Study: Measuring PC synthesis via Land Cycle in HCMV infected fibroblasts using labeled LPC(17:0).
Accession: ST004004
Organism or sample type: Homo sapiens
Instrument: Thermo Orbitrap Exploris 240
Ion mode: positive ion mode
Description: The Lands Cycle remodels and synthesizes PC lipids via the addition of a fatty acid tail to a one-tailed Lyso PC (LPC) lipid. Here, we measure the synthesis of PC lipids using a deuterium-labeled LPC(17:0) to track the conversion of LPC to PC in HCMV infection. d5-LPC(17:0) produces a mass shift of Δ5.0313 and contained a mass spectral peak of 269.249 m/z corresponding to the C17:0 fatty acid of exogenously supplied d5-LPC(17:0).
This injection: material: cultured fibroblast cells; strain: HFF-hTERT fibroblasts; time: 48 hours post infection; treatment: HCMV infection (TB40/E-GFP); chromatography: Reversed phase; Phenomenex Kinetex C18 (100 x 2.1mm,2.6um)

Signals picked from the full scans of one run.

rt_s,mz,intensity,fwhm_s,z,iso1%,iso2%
527,548.504,7.3e4,3,-,-,-
527,694.611,5.4e4,5,-,-,-
527,931.685,6.0e4,9,-,-,-
528,706.613,2.4e5,4,1,59,-
528,790.708,8.1e4,4,-,-,-
528,688.588,7.9e4,4,-,-,-
528,1024.763,7.2e4,4,-,-,-
528,1041.644,6.5e4,11,-,-,-
528,830.602,5.2e4,3,-,-,-
528,843.722,3.5e5,13,1,18,-
528,835.668,1.6e5,12,-,-,-
528,922.660,1.5e5,13,-,-,-
528,899.652,1.5e5,8,1,61,-
528,626.572,1.1e5,5,-,-,-
528,689.589,9.3e4,4,1,42,-
528,1002.780,9.2e4,4,1,64,-
528,631.527,8.8e4,8,1,55,-
528,710.666,7.4e4,8,-,-,-
528,693.543,6.7e4,3,-,-,-
528,643.621,6.5e4,4,-,-,-
528,858.637,5.3e4,3,1,64,-
529,802.633,5.3e5,6,1,48,15
529,836.698,2.3e5,4,-,-,-
529,814.714,1.9e5,4,-,-,-
529,660.632,1.2e5,5,1,49,-
529,974.660,8.3e4,9,-,-,-
529,225.043,5.2e4,5,-,-,-
530,863.698,2.9e5,10,1,57,18
530,824.614,2.0e5,6,1,56,-
530,846.594,7.6e4,6,1,72,-
530,918.695,1.3e5,19,1,59,-
530,875.657,8.7e4,21,-,-,-
530,856.620,5.6e4,6,1,67,-
531,834.637,1.3e5,6,1,50,-
531,637.632,6.2e4,3,-,-,-
532,721.596,4.7e5,4,1,46,12
532,800.734,2.4e5,4,1,55,-
532,749.729,2.3e5,3,1,53,-
532,681.603,1.7e5,5,1,70,-
532,856.679,1.6e5,13,1,73,-
532,777.656,8.8e4,11,-,-,-
532,785.589,5.3e4,18,-,-,-
532,828.648,6.4e5,6,1,54,27
532,716.640,3.3e5,5,1,51,-
532,709.719,2.2e5,4,1,56,-
532,648.610,1.2e5,3,-,-,-
532,586.592,1.0e5,4,-,-,-
532,664.623,8.2e4,4,-,-,-
532,748.735,6.3e4,4,-,-,-
532,666.651,5.4e4,3,-,-,-
532,681.687,5.3e4,4,-,-,-
533,850.630,2.8e5,6,1,46,-
533,874.654,1.6e5,25,-,-,-
533,826.713,1.4e5,4,-,-,-
533,872.610,9.1e4,5,1,59,-
533,355.070,7.1e4,30,-,-,-
533,660.570,6.8e4,3,-,-,-
533,685.436,6.1e4,15,-,-,-
533,454.374,5.7e4,21,-,-,-
533,832.619,5.5e4,15,-,-,-
533,848.695,1.4e5,6,1,58,-
533,732.629,9.2e4,5,1,67,-
533,715.510,8.4e4,6,1,63,-
533,371.101,5.2e4,25,-,-,-
534,894.694,3.6e5,23,1,58,-
534,669.577,2.5e5,3,-,-,-
534,663.495,1.9e5,5,1,45,-
534,555.535,1.5e5,5,-,-,-
534,776.652,1.4e5,14,-,-,-
534,656.655,1.3e5,3,-,-,-
534,625.540,1.1e5,6,1,41,-
534,556.538,9.3e4,3,-,-,-
534,724.645,9.0e4,4,-,-,-
534,1037.634,5.8e4,5,-,-,-
535,664.588,2.2e5,5,-,-,-
535,577.517,1.9e5,4,1,38,-
535,537.523,1.8e5,4,-,-,-
535,882.695,9.0e4,4,-,-,-
535,687.589,1.7e5,4,1,29,-
535,1295.145,1.7e5,3,1,71,-
535,714.619,1.1e5,4,-,-,-
535,810.637,9.4e4,13,1,75,-
535,1296.251,8.0e4,4,-,-,-
536,674.625,7.0e5,4,1,46,-
536,696.608,4.6e5,5,1,57,-
536,802.668,3.6e5,15,1,49,-
536,1318.232,3.3e5,3,1,77,40
536,612.608,2.8e5,6,-,-,-
536,692.667,2.5e5,4,1,41,-
536,686.585,2.4e5,5,-,-,-
536,738.599,2.3e5,4,1,45,16
536,707.702,2.2e5,6,1,50,-
536,774.749,2.2e5,4,-,-,-
536,613.611,1.8e5,4,-,-,-
536,1297.255,1.5e5,3,-,-,-
536,793.757,1.4e5,5,1,54,-
536,692.637,1.4e5,4,1,51,-
536,721.719,1.2e5,4,1,73,-
536,695.612,1.2e5,4,-,-,-
536,728.569,1.0e5,4,-,-,-
536,800.569,8.7e4,3,-,-,-
536,733.700,8.4e4,3,-,-,-
536,789.762,8.2e4,4,-,-,-
536,1060.889,7.2e4,5,-,-,-
536,654.639,6.4e4,3,-,-,-
536,876.649,6.0e4,6,-,-,-
536,212.201,5.2e4,9,-,-,-
537,1267.149,5.6e5,4,1,94,35
537,761.731,1.6e5,4,1,65,-
537,818.662,1.1e5,7,-,-,-
537,732.581,1.1e5,5,-,-,-
537,1244.060,1.0e5,3,1,67,-
537,766.655,8.8e4,9,-,-,-
537,350.378,6.6e4,4,-,-,-
537,742.673,3.2e5,5,1,40,-
537,756.689,1.2e5,4,-,-,-
537,663.534,1.2e5,4,-,-,-
537,704.504,1.0e5,4,-,-,-
537,1212.113,1.0e5,3,-,-,-
537,749.486,8.4e4,5,-,-,-
537,822.682,6.2e4,4,-,-,-
537,707.542,6.2e4,12,-,-,-
538,1216.066,6.4e5,4,1,99,40
538,313.274,6.0e5,6,1,24,-
538,635.501,4.4e5,5,1,45,-
538,687.515,3.9e5,5,1,51,-
538,597.545,2.7e5,4,1,33,-
538,755.502,2.1e5,3,1,35,-
538,677.486,1.4e5,4,-,-,-
538,658.580,1.4e5,4,1,49,-
538,679.431,6.8e4,4,-,-,-
538,1211.110,6.1e4,3,-,-,-
538,674.505,6.1e4,33,-,-,-
538,399.366,5.7e4,8,-,-,-
538,685.516,5.7e4,7,-,-,-
538,538.163,5.6e4,14,-,-,-
538,763.531,5.3e4,6,-,-,-
539,670.634,2.6e5,3,1,46,-
539,852.647,1.4e5,6,-,-,-
539,628.587,1.0e5,4,-,-,-
539,1009.804,9.4e4,3,1,75,-
539,696.650,9.4e4,5,1,41,-
539,851.670,5.8e4,8,-,-,-
539,780.552,5.2e4,5,-,-,-
539,638.656,5.2e4,3,-,-,-
540,680.703,5.2e5,4,1,43,10
540,830.719,1.7e5,11,1,32,-
540,603.533,1.6e5,5,1,30,-
540,601.564,1.6e5,3,1,35,-
540,666.687,1.5e5,4,1,39,-
540,784.666,7.8e4,5,-,-,-
540,707.740,6.3e4,4,-,-,-
540,824.698,5.6e4,10,-,-,-
540,606.619,2.8e5,5,1,42,-
540,563.540,1.0e5,5,-,-,-
542,664.588,4.5e5,4,1,41,9
542,845.683,3.7e5,15,1,35,-
542,669.543,3.1e5,4,1,50,-
542,829.716,2.7e5,14,-,-,-
542,646.611,1.2e5,4,1,49,-
542,725.749,6.9e4,3,-,-,-
542,878.662,5.9e4,9,-,-,-
542,624.629,4.2e5,4,1,45,-
542,748.682,2.6e5,4,1,51,-
542,619.491,2.2e5,166,-,-,-
542,339.289,1.4e5,8,-,-,-
542,768.690,7.4e4,5,-,-,-
543,724.682,7.1e5,5,1,48,13
543,674.646,4.9e5,4,1,47,16
543,656.635,3.1e5,5,1,60,14
543,828.684,1.9e5,20,-,-,-
543,775.768,1.4e5,4,1,50,-
543,668.655,1.3e5,5,1,43,-
543,710.666,1.3e5,5,1,46,-
543,682.635,8.8e4,4,-,-,-
543,661.517,5.3e4,6,-,-,-
544,675.554,6.6e5,6,1,46,12
544,605.551,4.5e5,6,1,43,9
544,740.677,3.6e5,5,1,49,-
544,696.628,2.3e5,4,1,47,-
544,876.685,8.7e4,20,-,-,-
544,752.676,6.5e4,6,1,63,-
544,733.755,9.2e4,5,1,46,-
544,792.671,8.2e4,14,1,64,-
545,632.634,5.3e5,4,1,44,12
545,654.617,8.2e4,4,-,-,-
545,690.604,6.7e4,6,-,-,-
545,691.528,6.1e4,7,-,-,-
545,830.601,5.3e4,4,-,-,-
545,772.274,3.1e5,4,1,53,47
545,672.627,2.5e5,4,1,58,-
545,751.766,1.8e5,4,1,60,26
545,509.456,1.6e5,5,1,36,-
545,668.583,6.8e4,7,-,-,-
545,919.698,5.5e4,18,-,-,-
546,871.698,6.3e5,15,-,-,-
546,737.750,3.0e5,4,1,58,-
546,862.711,2.4e5,5,1,65,22
546,786.637,1.9e5,8,1,44,28
546,808.619,8.8e4,8,-,-,-
